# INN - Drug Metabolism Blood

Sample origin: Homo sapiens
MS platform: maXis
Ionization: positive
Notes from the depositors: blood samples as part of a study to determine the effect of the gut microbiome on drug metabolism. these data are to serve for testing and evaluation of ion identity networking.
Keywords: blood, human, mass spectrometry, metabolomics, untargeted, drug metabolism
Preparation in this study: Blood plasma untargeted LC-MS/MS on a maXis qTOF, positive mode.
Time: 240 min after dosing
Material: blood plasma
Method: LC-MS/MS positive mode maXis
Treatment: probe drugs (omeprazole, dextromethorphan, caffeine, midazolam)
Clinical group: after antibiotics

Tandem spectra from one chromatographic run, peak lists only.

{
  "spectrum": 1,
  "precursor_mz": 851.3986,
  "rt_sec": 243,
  "peakList": [[120.078,11],[129.103,11],[136.079,16],[217.081,10],[226.160,8],[307.197,7],[333.127,8],[437.198,100],[438.194,19],[491.288,10],[500.251,8],[618.365,9],[637.869,7],[658.935,7],[684.358,7],[751.028,8],[786.676,7],[788.162,12],[807.616,8],[844.511,13],[848.875,15],[849.287,13]]
}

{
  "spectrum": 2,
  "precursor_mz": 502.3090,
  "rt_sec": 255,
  "peakList": [[129.070,22],[157.100,12],[161.093,12],[173.023,21],[213.840,12],[287.242,23],[300.820,21],[301.252,14],[330.284,22],[331.286,13],[337.278,15],[361.234,26],[361.275,100],[362.274,53],[387.037,14],[441.252,14],[447.471,14],[457.222,23],[484.268,22],[485.293,27],[499.341,14],[500.281,27]]
}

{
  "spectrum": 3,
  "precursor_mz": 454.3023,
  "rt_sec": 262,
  "peakList": [[80.948,8],[149.128,11],[171.112,7],[191.002,7],[201.162,6],[215.195,9],[230.948,6],[242.019,6],[247.885,7],[298.995,9],[313.276,100],[314.283,13],[314.982,9],[315.276,7],[342.805,9],[364.129,9],[393.230,8],[393.267,9],[407.193,9],[409.095,6],[411.809,9],[433.318,10]]
}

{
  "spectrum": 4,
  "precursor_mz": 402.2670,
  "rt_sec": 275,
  "peakList": [[143.004,11],[145.087,9],[173.115,9],[199.074,14],[205.107,7],[218.114,9],[282.800,9],[299.171,7],[300.165,10],[307.975,10],[320.127,10],[339.020,14],[339.223,7],[345.818,9],[347.990,11],[356.260,31],[359.702,6],[378.003,7],[378.818,16],[386.200,8],[400.262,7],[402.270,100]]
}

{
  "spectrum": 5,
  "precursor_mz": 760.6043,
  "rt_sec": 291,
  "peakList": [[124.998,6],[184.075,100],[185.068,5],[192.011,5],[195.986,5],[219.144,8],[243.142,7],[246.067,5],[321.001,5],[327.670,5],[370.348,5],[376.380,6],[408.871,5],[410.166,5],[423.264,7],[450.949,5],[471.836,8],[521.177,6],[553.331,5],[714.636,5],[757.631,5],[758.574,9]]
}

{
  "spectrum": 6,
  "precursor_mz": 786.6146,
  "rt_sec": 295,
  "peakList": [[86.099,6],[117.957,4],[184.074,100],[186.082,5],[234.038,5],[273.958,3],[285.127,4],[331.268,3],[399.195,4],[411.234,4],[492.171,5],[522.357,5],[524.353,4],[593.394,3],[654.842,4],[698.949,5],[733.281,4],[765.133,4],[766.063,3],[782.569,5],[784.609,4],[786.603,36]]
}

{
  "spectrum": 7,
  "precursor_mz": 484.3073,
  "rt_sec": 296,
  "peakList": [[150.098,11],[161.133,14],[200.052,9],[236.254,9],[249.919,8],[277.023,11],[294.184,9],[313.287,14],[323.258,10],[327.235,10],[333.239,8],[339.244,8],[403.326,9],[438.305,22],[439.313,10],[441.138,10],[449.358,9],[467.373,11],[481.342,14],[481.442,9],[482.355,15],[484.301,100]]
}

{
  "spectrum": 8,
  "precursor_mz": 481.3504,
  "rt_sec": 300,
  "peakList": [[80.946,12],[83.086,8],[171.105,6],[173.018,7],[221.162,7],[232.047,7],[261.266,6],[300.203,6],[307.258,8],[315.253,6],[315.840,7],[321.244,16],[339.243,9],[340.257,12],[403.360,8],[409.773,8],[429.334,9],[447.378,15],[449.374,8],[465.368,17],[479.372,16],[481.350,100]]
}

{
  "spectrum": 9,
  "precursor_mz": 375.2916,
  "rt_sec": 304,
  "peakList": [[85.066,94],[113.135,62],[121.098,73],[133.106,56],[151.113,65],[189.164,48],[227.185,54],[237.163,63],[241.191,50],[263.181,54],[265.217,60],[278.202,46],[291.229,65],[309.144,46],[314.121,50],[329.286,56],[334.751,98],[345.160,60],[355.340,48],[357.225,62],[357.267,100],[370.376,44]]
}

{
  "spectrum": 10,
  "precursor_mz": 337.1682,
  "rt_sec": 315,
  "peakList": [[151.117,11],[164.998,11],[172.994,19],[181.016,12],[182.996,18],[189.009,25],[190.998,19],[195.071,15],[197.014,11],[198.999,14],[209.084,15],[211.028,17],[215.023,16],[225.044,12],[227.034,21],[227.058,17],[237.042,11],[239.064,19],[243.052,14],[255.089,12],[317.072,14],[337.170,100]]
}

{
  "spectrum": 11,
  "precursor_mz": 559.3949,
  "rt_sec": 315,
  "peakList": [[81.069,8],[97.036,6],[125.094,5],[151.113,5],[159.030,6],[199.169,8],[221.223,7],[245.231,6],[263.240,6],[281.246,6],[323.256,5],[339.249,19],[361.239,7],[479.266,5],[494.280,5],[521.269,6],[523.126,6],[543.407,12],[544.407,10],[556.356,9],[557.384,51],[559.396,100]]
}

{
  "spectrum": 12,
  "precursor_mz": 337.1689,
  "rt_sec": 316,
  "peakList": [[83.082,11],[137.060,10],[140.982,11],[167.014,11],[171.036,11],[176.987,16],[181.035,10],[185.013,16],[189.005,29],[199.027,39],[201.002,11],[205.026,17],[211.027,31],[225.048,49],[235.027,10],[239.051,12],[254.082,12],[295.134,19],[333.130,11],[335.154,23],[335.309,10],[337.169,100]]
}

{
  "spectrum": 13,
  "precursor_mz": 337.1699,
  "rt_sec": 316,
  "peakList": [[81.069,9],[85.100,11],[158.996,8],[167.044,9],[170.999,17],[174.989,17],[183.050,10],[197.021,15],[199.024,17],[204.006,9],[209.009,10],[213.015,9],[219.051,8],[223.059,11],[227.063,9],[229.034,14],[239.058,13],[279.055,8],[281.100,10],[297.113,9],[335.160,21],[337.172,100]]
}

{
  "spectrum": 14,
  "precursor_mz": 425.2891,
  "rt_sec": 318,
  "peakList": [[85.103,10],[110.907,7],[163.118,10],[167.045,7],[229.194,7],[235.136,10],[252.972,7],[255.205,8],[285.241,9],[296.716,11],[361.308,7],[363.330,7],[369.313,24],[382.378,9],[387.328,34],[388.333,12],[401.041,9],[405.340,21],[409.310,10],[423.164,7],[423.298,8],[425.283,100]]
}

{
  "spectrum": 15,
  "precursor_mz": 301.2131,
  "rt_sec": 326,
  "peakList": [[83.083,2],[95.086,4],[99.116,3],[127.106,3],[139.153,3],[183.043,3],[186.887,2],[205.047,3],[215.867,3],[230.251,2],[240.245,2],[256.125,2],[256.265,2],[257.134,2],[258.254,13],[258.298,2],[259.209,1],[259.255,8],[276.256,3],[277.252,2],[299.182,5],[301.214,100]]
}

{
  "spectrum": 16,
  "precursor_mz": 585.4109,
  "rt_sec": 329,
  "peakList": [[123.119,3],[135.861,3],[181.084,4],[281.246,7],[289.231,4],[300.134,3],[327.234,9],[339.250,7],[359.253,4],[360.339,3],[361.234,100],[362.155,5],[362.232,20],[489.367,3],[506.290,5],[514.991,4],[553.304,4],[565.387,9],[582.387,7],[583.255,5],[583.397,12],[585.414,65]]
}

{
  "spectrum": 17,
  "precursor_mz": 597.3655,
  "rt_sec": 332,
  "peakList": [[189.008,13],[198.999,15],[279.225,19],[295.087,14],[337.165,37],[352.182,16],[373.193,19],[389.182,20],[390.346,17],[391.198,100],[393.201,15],[401.341,14],[415.356,15],[513.159,14],[525.462,13],[560.493,13],[562.503,13],[577.474,17],[595.388,32],[595.431,19],[595.548,23],[597.359,30]]
}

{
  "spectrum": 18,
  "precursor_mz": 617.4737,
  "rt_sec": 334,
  "peakList": [[290.927,3],[299.259,5],[315.145,3],[337.240,6],[339.248,7],[475.991,3],[540.005,4],[575.314,3],[575.342,4],[600.456,5],[614.452,8],[615.392,3],[615.458,100],[617.474,63]]
}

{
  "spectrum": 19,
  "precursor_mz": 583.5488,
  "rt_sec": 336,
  "peakList": [[171.105,3],[182.139,4],[190.902,4],[228.133,4],[244.197,4],[261.053,4],[287.128,5],[301.152,4],[305.175,5],[331.254,4],[343.228,4],[361.238,27],[431.251,5],[452.995,4],[499.453,4],[505.284,4],[532.319,3],[565.382,4],[566.537,6],[567.394,3],[580.393,3],[583.551,100]]
}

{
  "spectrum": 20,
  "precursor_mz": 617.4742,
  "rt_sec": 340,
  "peakList": [[142.128,2],[190.903,3],[252.114,2],[257.019,2],[263.242,2],[281.251,3],[299.260,4],[331.946,2],[335.227,3],[336.221,2],[337.235,7],[339.253,7],[351.159,2],[455.991,2],[477.991,3],[540.003,2],[558.015,2],[560.690,2],[614.483,3],[615.461,67],[617.477,100]]
}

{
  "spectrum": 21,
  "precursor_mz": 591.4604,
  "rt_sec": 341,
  "peakList": [[121.104,7],[140.116,5],[171.109,5],[203.129,7],[277.217,7],[279.232,6],[339.253,39],[340.251,9],[391.354,6],[403.366,10],[405.373,6],[419.352,6],[433.319,5],[435.340,9],[557.462,5],[559.471,7],[575.461,8],[577.483,18],[588.546,7],[589.445,23],[589.572,6],[591.460,100]]
}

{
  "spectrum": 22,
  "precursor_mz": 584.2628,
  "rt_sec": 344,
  "peakList": [[227.119,4],[286.133,20],[287.136,5],[297.123,7],[298.129,3],[299.141,100],[300.144,17],[584.263,30]]
}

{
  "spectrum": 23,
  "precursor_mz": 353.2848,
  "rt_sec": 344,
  "peakList": [[85.100,5],[95.017,5],[99.062,5],[123.120,5],[168.991,6],[249.143,7],[251.271,3],[279.152,6],[280.264,5],[312.313,5],[313.300,5],[313.909,8],[331.305,15],[332.304,6],[334.690,4],[351.201,5],[351.249,5],[353.283,100]]
}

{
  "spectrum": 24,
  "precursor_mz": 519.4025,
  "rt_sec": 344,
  "peakList": [[99.081,3],[117.094,3],[123.119,3],[140.073,2],[219.139,11],[237.147,9],[239.162,61],[240.164,5],[293.206,4],[295.224,3],[303.233,12],[304.236,7],[321.241,16],[392.357,3],[457.410,3],[485.390,2],[503.410,7],[505.427,7],[516.371,3],[517.262,3],[517.385,45],[519.404,100]]
}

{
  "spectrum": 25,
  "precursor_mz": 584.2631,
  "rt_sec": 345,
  "peakList": [[286.132,18],[287.137,4],[297.124,7],[299.140,100],[300.144,20],[584.262,23]]
}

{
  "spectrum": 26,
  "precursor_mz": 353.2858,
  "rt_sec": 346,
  "peakList": [[77.008,12],[85.101,7],[101.041,8],[111.063,5],[125.135,9],[129.067,9],[153.053,15],[163.074,6],[249.190,8],[258.864,8],[279.151,5],[295.294,6],[302.865,5],[313.315,12],[331.313,6],[332.314,7],[335.291,7],[351.182,6],[351.217,17],[351.259,7],[351.728,8],[353.282,100]]
}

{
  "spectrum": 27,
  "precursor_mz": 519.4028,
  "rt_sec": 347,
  "peakList": [[237.148,3],[239.163,100],[240.166,16],[303.230,14],[517.388,8],[519.403,81]]
}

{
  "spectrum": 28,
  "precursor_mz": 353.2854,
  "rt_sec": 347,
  "peakList": [[123.082,8],[127.092,4],[130.076,8],[158.061,4],[215.112,7],[220.144,7],[270.893,8],[277.181,6],[295.285,8],[301.289,9],[313.290,8],[331.257,5],[331.310,23],[332.128,7],[351.148,8],[353.287,100]]
}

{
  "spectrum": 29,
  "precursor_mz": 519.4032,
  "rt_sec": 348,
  "peakList": [[237.149,4],[239.163,87],[240.166,12],[303.231,21],[304.232,3],[321.248,3],[517.386,7],[519.404,100]]
}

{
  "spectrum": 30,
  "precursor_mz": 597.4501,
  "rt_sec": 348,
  "peakList": [[125.095,4],[139.111,3],[185.118,6],[203.130,5],[207.179,2],[279.233,5],[375.362,3],[391.360,5],[405.369,6],[418.340,2],[435.353,6],[436.350,3],[463.380,3],[559.470,18],[560.478,8],[561.480,4],[577.484,11],[578.489,6],[579.501,5],[594.482,9],[595.434,32],[597.450,100]]
}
